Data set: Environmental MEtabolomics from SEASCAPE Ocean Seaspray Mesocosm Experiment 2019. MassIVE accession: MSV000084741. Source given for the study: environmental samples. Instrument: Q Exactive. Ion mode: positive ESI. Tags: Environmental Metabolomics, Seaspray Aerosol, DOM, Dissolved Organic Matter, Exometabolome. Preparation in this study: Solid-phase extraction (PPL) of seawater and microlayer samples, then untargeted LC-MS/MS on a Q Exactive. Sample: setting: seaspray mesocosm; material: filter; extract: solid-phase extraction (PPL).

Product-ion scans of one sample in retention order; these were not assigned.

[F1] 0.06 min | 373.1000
|mz|Int.|
|:-:|:-:|
|91.0571|100|
|287.0078|55|
|305.0177|29|
|270.9759|28|
|301.0593|28|
|93.0540|22|
|288.9851|16|
|285.0091|9|
|357.0631|9|
|246.0567|8|
|92.0565|8|
|303.0204|7|
|316.6835|5|
|73.0462|5|
|269.9787|5|
|343.0862|5|
|321.8105|5|
|362.6753|5|
|120.8713|4|
|287.3430|4|

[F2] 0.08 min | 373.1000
|mz|Int.|
|:-:|:-:|
|91.0571|100|
|287.0078|54|
|270.9746|29|
|305.0175|27|
|301.0601|25|
|93.0541|24|
|285.0096|14|
|288.9881|13|
|114.0732|10|
|357.0679|9|
|286.0126|6|
|274.7759|5|
|220.1875|5|
|115.8754|5|
|76.0656|5|
|67.9305|4|
|360.7688|4|

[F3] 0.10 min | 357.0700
|mz|Int.|
|:-:|:-:|
|91.0571|100|
|287.0078|56|
|305.0184|31|
|270.9757|27|
|93.0541|16|
|288.9870|16|
|285.0093|14|
|357.0680|11|
|286.0110|9|
|92.0567|8|
|303.0202|8|
|304.0196|7|
|73.0467|5|
|269.9792|5|
|268.9784|5|
|347.0661|3|
|175.0612|3|
|306.9977|3|
|82.0440|3|
|80.9589|3|
|240.0847|3|
|114.0728|3|
|85.8751|3|
|105.9613|3|
|63.8918|3|

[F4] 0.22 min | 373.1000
|mz|Int.|
|:-:|:-:|
|91.0571|100|
|287.0082|58|
|301.0591|28|
|305.0176|26|
|270.9760|25|
|93.0539|18|
|288.9853|15|
|285.0084|13|
|73.0464|10|
|304.0198|10|
|167.0556|9|
|114.0735|8|
|286.0071|6|
|303.0191|6|
|306.9934|5|
|357.0681|5|
|250.7947|5|
|103.9342|5|
|153.0649|5|
|92.0565|5|
|70.8767|5|

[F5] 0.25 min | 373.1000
|mz|Int.|
|:-:|:-:|
|91.0571|100|
|287.0078|58|
|270.9750|32|
|305.0180|31|
|301.0597|28|
|93.0538|20|
|285.0087|14|
|114.0724|11|
|303.0172|11|
|288.9860|11|
|286.0071|10|
|167.0539|8|
|299.0592|7|
|269.9757|6|
|363.9900|6|
|73.0462|6|
|348.0085|6|
|105.8609|5|
|347.2265|5|
|136.9490|5|
|61.0155|4|
|67.9478|4|

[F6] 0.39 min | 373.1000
|mz|Int.|
|:-:|:-:|
|91.0571|100|
|287.0076|55|
|305.0178|33|
|301.0587|28|
|270.9759|27|
|93.0539|22|
|288.9867|19|
|285.0093|14|
|303.0193|9|
|109.0671|9|
|167.0558|9|
|73.0465|8|
|286.0077|8|
|357.0643|6|
|280.3095|6|
|299.0637|5|
|99.9739|5|
|119.0033|5|
|321.1227|5|
|56.9249|5|
|200.8069|5|
|196.1213|5|
|93.1040|5|
|332.8648|5|
|147.8199|5|

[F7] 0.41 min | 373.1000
|mz|Int.|
|:-:|:-:|
|91.0570|100|
|287.0069|60|
|305.0166|35|
|93.0541|25|
|270.9745|23|
|301.0576|21|
|288.9872|16|
|285.0101|13|
|299.0605|10|
|286.0102|9|
|92.0565|9|
|304.0198|8|
|268.9753|7|
|303.0216|6|
|167.0548|5|
|341.9907|5|
|143.1667|5|
|134.0931|5|
|120.0110|5|
|267.8922|5|
|102.9828|5|
|81.8953|5|
|309.3662|5|
|104.0465|5|
|58.8979|4|

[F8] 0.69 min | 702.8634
|mz|Int.|
|:-:|:-:|
|226.9512|100|
|158.9639|68|
|90.9763|32|

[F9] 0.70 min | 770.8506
|mz|Int.|
|:-:|:-:|
|226.9511|100|
|158.9638|51|
|90.9763|21|

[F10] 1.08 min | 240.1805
|mz|Int.|
|:-:|:-:|
|222.1480|100|
|196.1324|75|
|207.9880|31|
|222.0543|30|
|222.1131|30|
|118.0230|29|
|82.0685|28|
|77.1055|28|
|99.0534|27|
|227.7773|27|
|124.9578|27|
|80.9411|24|

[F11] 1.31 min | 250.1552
|mz|Int.|
|:-:|:-:|
|250.1571|100|
|205.0966|96|
|160.0383|16|
|190.0852|11|
|140.1198|5|
|204.0999|5|
|152.1793|5|
|182.8404|4|
|76.0541|4|
|87.9462|4|
|217.0057|4|
|80.0412|4|
|55.8932|4|
|51.9800|4|

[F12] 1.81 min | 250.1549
|mz|Int.|
|:-:|:-:|
|250.1577|100|
|205.0965|95|
|160.0379|15|
|190.0847|9|
|190.1211|8|
|232.1307|5|
|136.0282|4|
|67.9158|4|
|216.8797|4|
|194.2250|4|
|111.9948|4|
|67.0036|4|
|114.8454|4|
|60.9679|4|

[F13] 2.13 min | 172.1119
|mz|Int.|
|:-:|:-:|
|172.1116|100|
|126.0368|24|
|148.9764|10|
|126.1276|7|
|130.9664|5|
|125.9599|3|
|166.9866|3|
|107.9498|2|
|127.1107|1|
|133.8203|1|
|102.0057|1|

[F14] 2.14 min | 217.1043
|mz|Int.|
|:-:|:-:|
|217.1039|100|
|171.1165|9|
|175.1114|9|
|172.0867|7|
|175.0743|7|
|161.0956|7|
|189.1262|6|
|189.0905|6|
|95.9190|4|
|145.1013|4|
|52.0527|4|
|62.0772|4|
|66.0613|3|
|98.9813|3|
|62.0245|3|
|59.9946|3|
|52.0586|3|
|61.9118|3|

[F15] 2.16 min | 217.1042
|mz|Int.|
|:-:|:-:|
|217.1042|100|
|171.1165|10|
|189.0908|10|
|199.1115|9|
|175.0748|9|
|157.1014|8|
|59.9091|6|
|171.0795|5|
|52.9453|5|
|183.1140|5|
|199.0758|5|
|114.0930|4|
|143.0851|4|
|161.9985|4|

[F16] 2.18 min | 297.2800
|mz|Int.|
|:-:|:-:|
|122.0708|100|
|130.1582|23|
|269.1062|9|
|170.1639|7|
|231.9814|6|
|278.7150|6|
|183.8638|6|
|129.0602|6|
|107.8667|6|
|238.2236|6|
|91.0105|6|
|237.1224|5|
|120.9807|5|
|56.0290|5|
|96.8770|5|
|202.2014|5|
|58.9822|5|

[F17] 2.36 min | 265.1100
|mz|Int.|
|:-:|:-:|
|265.1105|100|
|122.0709|89|
|123.0790|57|
|220.0895|38|
|237.1163|29|
|191.0694|11|
|115.0440|10|
|187.1116|10|
|149.0223|10|
|167.0937|10|
|247.1326|9|
|116.0523|9|
|149.1871|7|
|86.9775|7|
|75.9934|7|
|191.1059|7|
|219.1371|7|
|230.7641|6|
|183.8792|6|

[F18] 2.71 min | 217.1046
|mz|Int.|
|:-:|:-:|
|217.1031|100|
|171.1162|6|
|149.0949|6|
|171.0796|6|
|157.1011|5|
|172.0863|5|
|175.0737|5|
|175.1098|5|
|189.0897|4|
|189.1261|4|
|143.0848|3|
|80.9550|3|
|183.8088|3|
|187.9902|3|
|74.0696|2|
|131.0848|2|
|64.0406|2|

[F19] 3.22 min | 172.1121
|mz|Int.|
|:-:|:-:|
|172.1119|100|
|126.0372|21|
|148.9771|14|
|130.9660|6|
|125.9610|4|
|166.9873|3|
|161.1999|2|
|132.1080|2|
|113.8632|2|
|167.0181|2|
|107.9500|2|
|127.1114|1|
|56.9365|1|
|76.0005|1|
|98.0401|1|
|67.9130|1|
|74.0204|1|
|79.1030|1|

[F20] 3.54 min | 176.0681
|mz|Int.|
|:-:|:-:|
|148.0387|100|
|130.0641|98|
|148.0746|97|
|141.1593|64|
|118.9117|59|
|66.0091|57|
|64.9241|51|
|130.1339|49|

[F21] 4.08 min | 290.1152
|mz|Int.|
|:-:|:-:|
|290.1149|100|
|222.1119|26|
|258.0902|16|
|83.0855|14|
|240.0772|7|
|222.0671|7|
|140.1053|5|
|191.1288|5|
|166.0482|5|
|176.0106|3|
|180.1025|3|
|111.1450|3|
|124.9060|3|
|214.0452|3|

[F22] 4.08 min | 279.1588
|mz|Int.|
|:-:|:-:|
|149.0231|100|
|219.0569|68|
|265.1575|63|
|256.1524|52|
|83.0856|50|
|206.7907|49|
|120.0799|48|
|163.0529|47|
|187.1112|46|
|180.1499|46|
|256.8292|45|
|67.9578|43|
|133.1101|43|
|150.9638|40|
|67.9890|40|
|63.9681|39|

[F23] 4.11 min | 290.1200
|mz|Int.|
|:-:|:-:|
|222.1124|100|
|258.0891|72|
|191.1283|43|
|83.0847|38|
|272.0456|32|
|240.0771|29|
|166.0485|26|
|202.0258|21|
|190.1221|21|
|202.8077|14|
|222.0668|14|
|125.8673|13|
|244.0515|13|
|72.9710|13|
|185.9570|13|
|122.8764|12|
|91.0877|12|
|68.0504|12|

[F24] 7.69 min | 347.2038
|mz|Int.|
|:-:|:-:|
|315.1774|100|
|347.2038|69|
|329.1930|67|

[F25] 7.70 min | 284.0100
|mz|Int.|
|:-:|:-:|
|268.9866|100|
|256.0152|53|
|284.0101|52|
|175.0990|47|
|203.0938|13|
|240.9913|3|

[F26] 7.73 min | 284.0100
|mz|Int.|
|:-:|:-:|
|268.9865|100|
|175.0989|54|
|256.0150|53|
|284.0099|50|
|203.0938|14|
|240.9916|3|

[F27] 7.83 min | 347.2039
|mz|Int.|
|:-:|:-:|
|329.1933|100|
|347.2043|81|
|315.1778|75|

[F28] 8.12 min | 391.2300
|mz|Int.|
|:-:|:-:|
|373.2191|100|
|391.2299|46|
|149.0231|10|

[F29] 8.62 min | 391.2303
|mz|Int.|
|:-:|:-:|
|373.2196|100|
|391.2303|45|
|149.0233|10|

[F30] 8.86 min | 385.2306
|mz|Int.|
|:-:|:-:|
|194.1149|100|
|214.1047|53|
|171.0988|15|

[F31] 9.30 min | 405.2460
|mz|Int.|
|:-:|:-:|
|373.2193|100|
|405.2456|32|
|387.2352|28|

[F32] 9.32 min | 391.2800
|mz|Int.|
|:-:|:-:|
|373.2203|100|
|149.0233|65|
|167.0329|5|
|358.1653|4|
|106.1193|3|
|183.9137|3|
|319.0604|3|
|116.9256|3|
|201.0634|3|
|178.0413|3|
|84.0291|3|
|188.1529|3|
|96.1232|2|
|86.9369|2|
|244.9122|2|
|71.9889|2|
|75.0374|2|

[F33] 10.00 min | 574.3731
|mz|Int.|
|:-:|:-:|
|574.3723|100|
|122.0961|22|
|556.3604|12|
|102.0009|9|
|264.9951|7|
|366.0819|6|
|444.9160|6|
|176.1935|6|
|58.0694|6|
|366.4311|6|
|128.0615|6|
|140.1313|6|
|112.0887|6|
|211.8876|6|
|344.1861|6|
|82.9532|5|
|81.9804|5|
|81.9848|5|

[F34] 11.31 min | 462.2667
|mz|Int.|
|:-:|:-:|
|256.1518|100|
|462.2691|43|
|430.2408|15|
|300.1401|7|
|314.1540|5|
|271.1505|3|
|287.0292|2|
|178.9309|2|
|91.9533|2|
|170.9459|2|
|460.1911|2|
|78.9451|2|
|198.8570|2|
|83.8882|2|
|105.0262|2|
|73.9761|2|
|154.1790|2|

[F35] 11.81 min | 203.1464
|mz|Int.|
|:-:|:-:|
|203.1461|100|
|175.1113|3|
|157.1001|2|
|147.0798|2|
|175.0744|2|
|161.0957|1|
|185.0593|1|
|83.0850|1|
|159.1168|1|
|147.1157|1|
|65.0054|1|
|197.2251|1|
|89.0382|1|
|105.0693|1|
|79.9600|1|
|194.8254|1|
|131.1592|1|
|50.9663|1|
|55.9250|1|

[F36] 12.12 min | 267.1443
|mz|Int.|
|:-:|:-:|
|203.1461|100|
|221.0925|15|
|225.1255|10|
|203.0801|8|
|87.0254|7|
|181.0593|7|
|171.1194|6|
|207.1009|5|
|144.9436|4|
|123.0795|4|
|240.0874|4|
|181.8755|4|
|264.8543|4|
|107.0837|4|
|200.1418|3|

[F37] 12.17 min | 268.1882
|mz|Int.|
|:-:|:-:|
|268.1856|100|
|204.1497|18|
|236.1623|4|
|102.9256|3|
|174.1246|3|
|259.8301|3|
|72.9294|2|
|92.9849|2|
|123.9516|2|
|136.1576|2|
|151.0182|2|
|53.9984|2|

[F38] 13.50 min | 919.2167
|mz|Int.|
|:-:|:-:|
|381.0561|100|
|399.0666|37|
|363.0447|16|
|353.0612|12|
|371.0717|10|
|404.0715|5|

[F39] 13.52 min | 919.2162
|mz|Int.|
|:-:|:-:|
|381.0557|100|
|399.0659|41|
|363.0444|16|
|353.0602|11|
|371.0721|11|
|404.0732|4|
|335.0488|2|

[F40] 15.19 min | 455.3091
|mz|Int.|
|:-:|:-:|
|250.1776|100|
|228.1205|46|
|185.1146|12|

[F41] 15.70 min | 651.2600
|mz|Int.|
|:-:|:-:|
|337.1235|100|
|338.1263|69|
|336.1201|69|

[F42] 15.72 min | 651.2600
|mz|Int.|
|:-:|:-:|
|337.1234|100|
|338.1260|69|
|336.1201|68|
|356.3998|3|
|283.7469|3|
|481.8709|3|
|149.0381|2|
|567.4750|2|
|93.9487|2|
|259.2639|2|
|79.0666|2|

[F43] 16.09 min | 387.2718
|mz|Int.|
|:-:|:-:|
|387.2716|100|
|331.1299|20|
|175.0154|16|
|275.0680|7|
|231.0774|5|
|261.0733|4|
|83.0487|3|
|210.1847|2|
|193.0262|2|
|269.1180|1|
|185.0081|1|
|227.0451|1|
|101.0592|1|
|269.8714|1|
|89.9897|1|
|178.2074|1|
|173.0963|1|
|248.8854|1|
|67.9924|1|
|79.8785|1|

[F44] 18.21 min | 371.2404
|mz|Int.|
|:-:|:-:|
|371.2427|100|
|291.1235|8|
|201.1239|5|
|276.9229|5|
|229.9820|5|
|61.9068|5|
|288.9552|5|
|274.9896|5|
|65.9949|4|

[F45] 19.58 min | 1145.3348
|mz|Int.|
|:-:|:-:|
|132.0441|100|
|106.0648|72|
|162.0522|41|
|412.1259|24|
|293.0893|13|
|513.1516|8|
|346.1336|6|
|289.0577|4|
|225.1010|4|
|326.1284|3|
|386.1450|3|
|142.0453|3|
|223.0849|2|

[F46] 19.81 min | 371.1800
|mz|Int.|
|:-:|:-:|
|259.0574|100|
|328.0809|66|
|371.1823|44|
|329.0835|30|
|111.0413|12|
|327.0780|10|
|171.0050|3|
|234.0400|2|

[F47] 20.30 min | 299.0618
|mz|Int.|
|:-:|:-:|
|123.1167|100|
|109.1010|92|
|97.1010|79|
|95.0854|77|
|83.0854|72|
|122.0712|54|
|285.0288|50|
|111.1169|50|
|89.0770|43|
|199.7698|38|
|230.1557|34|
|225.1637|31|
|93.1259|30|
|159.1167|30|
|243.1035|29|
|100.0275|27|
|70.9934|27|
|67.0543|26|
|249.2597|25|

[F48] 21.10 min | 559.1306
|mz|Int.|
|:-:|:-:|
|559.1305|100|
|352.2820|24|
|353.2860|9|
|410.2892|5|
|426.8116|3|
|221.0776|3|
|223.7818|3|
|96.9949|3|
|396.2725|3|
|156.9176|3|
|182.9658|3|
|465.4154|2|
|407.1296|2|
|462.0083|2|
|349.1993|2|
|60.0435|2|
|295.9948|2|
|342.2401|2|
|160.2083|2|
|169.0468|2|

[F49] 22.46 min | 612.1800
|mz|Int.|
|:-:|:-:|
|91.0571|100|
|239.0950|56|
|167.0553|55|
|299.0621|51|
|301.0600|47|
|285.0096|46|
|357.0672|36|
|287.0097|31|
|303.0198|31|
|420.9936|27|
|355.0709|25|
|241.0921|24|
|305.0186|22|
|268.9783|22|
|240.0957|20|
|300.0630|18|
|346.9749|18|
|356.0702|17|
|286.0086|15|
|221.0844|15|
|270.9750|14|
|149.0448|13|
|419.9929|11|
|114.0729|11|
|304.0192|10|
|418.9954|9|
|169.0516|9|
|344.9754|9|

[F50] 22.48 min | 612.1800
|mz|Int.|
|:-:|:-:|
|91.0572|100|
|299.0616|52|
|239.0949|52|
|167.0555|44|
|301.0593|43|
|285.0093|41|
|357.0678|35|
|287.0093|32|
|241.0920|25|
|420.9925|23|
|355.0699|23|
|303.0205|22|
|300.0619|20|
|149.0447|18|
|240.0957|18|
|268.9779|17|
|286.0099|17|
|305.0190|16|
|270.9758|15|
|114.0732|15|
|221.0844|13|
|169.0518|12|
|356.0706|12|
|346.9761|11|
|73.0466|11|
|93.0540|11|
|304.0193|10|
|344.9775|9|

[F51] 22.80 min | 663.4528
|mz|Int.|
|:-:|:-:|
|495.2654|100|
|439.2029|74|
|383.1404|27|
|551.3290|7|
|327.0772|4|
